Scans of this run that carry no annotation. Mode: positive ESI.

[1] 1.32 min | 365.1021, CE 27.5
peak_mz	Intensity
52.9583	3
70.9758	4
91.9532	5
185.0433	22
203.0528	45
206.2340	5
270.8071	5
365.1065	100

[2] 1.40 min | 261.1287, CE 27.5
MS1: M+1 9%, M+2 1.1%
peak_mz	Intensity
220.0892	1
261.1317	100

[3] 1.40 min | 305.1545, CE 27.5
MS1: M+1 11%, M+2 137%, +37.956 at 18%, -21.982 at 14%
peak_mz	Intensity
56.0360	1
63.9474	2
86.9289	2
185.8328	2
239.2036	2
287.1292	5
305.1589	100

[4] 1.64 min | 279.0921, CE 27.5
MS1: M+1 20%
peak_mz	Intensity
91.9536	1
108.0733	1
116.0167	3
142.8246	1
148.0431	5
201.0474	1
219.0576	8
279.0932	100

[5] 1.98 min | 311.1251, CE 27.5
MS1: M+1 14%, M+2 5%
peak_mz	Intensity
55.9412	9
91.9521	23
141.0055	11
142.9390	100
161.0053	12
251.0476	11
281.9151	12
311.1269	56

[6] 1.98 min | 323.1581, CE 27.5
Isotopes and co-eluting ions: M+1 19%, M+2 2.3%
peak_mz	Intensity
74.0615	2
91.9525	3
261.9570	2
323.1599	100

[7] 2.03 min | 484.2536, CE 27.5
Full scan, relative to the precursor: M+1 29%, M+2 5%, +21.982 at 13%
peak_mz	Intensity
77.9605	61
91.9492	91
91.9538	89
199.9845	67
225.1139	100
285.9215	74

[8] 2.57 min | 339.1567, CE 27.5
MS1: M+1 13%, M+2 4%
peak_mz	Intensity
91.9486	15
91.9535	31
105.1285	14
142.9388	100
172.8358	13
182.1733	14
339.1582	70

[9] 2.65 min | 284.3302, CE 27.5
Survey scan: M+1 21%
peak_mz	Intensity
60.0811	1
284.3321	100

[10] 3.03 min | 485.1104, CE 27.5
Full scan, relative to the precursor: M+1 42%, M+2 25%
peak_mz	Intensity
53.9010	7
91.9491	20
95.0023	8
98.8782	8
183.0674	8
186.1626	10
237.9409	9
485.1142	100

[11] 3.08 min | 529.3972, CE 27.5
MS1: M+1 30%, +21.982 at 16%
peak_mz	Intensity
86.0967	4
104.1074	2
125.0000	1
184.0740	100

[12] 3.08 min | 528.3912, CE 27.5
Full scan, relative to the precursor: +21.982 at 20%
peak_mz	Intensity
86.0967	3
91.9488	1
91.9538	2
104.1075	1
184.0739	100

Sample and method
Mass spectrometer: Thermo Q Exactive Orbitrap
This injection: run type: blank
Title: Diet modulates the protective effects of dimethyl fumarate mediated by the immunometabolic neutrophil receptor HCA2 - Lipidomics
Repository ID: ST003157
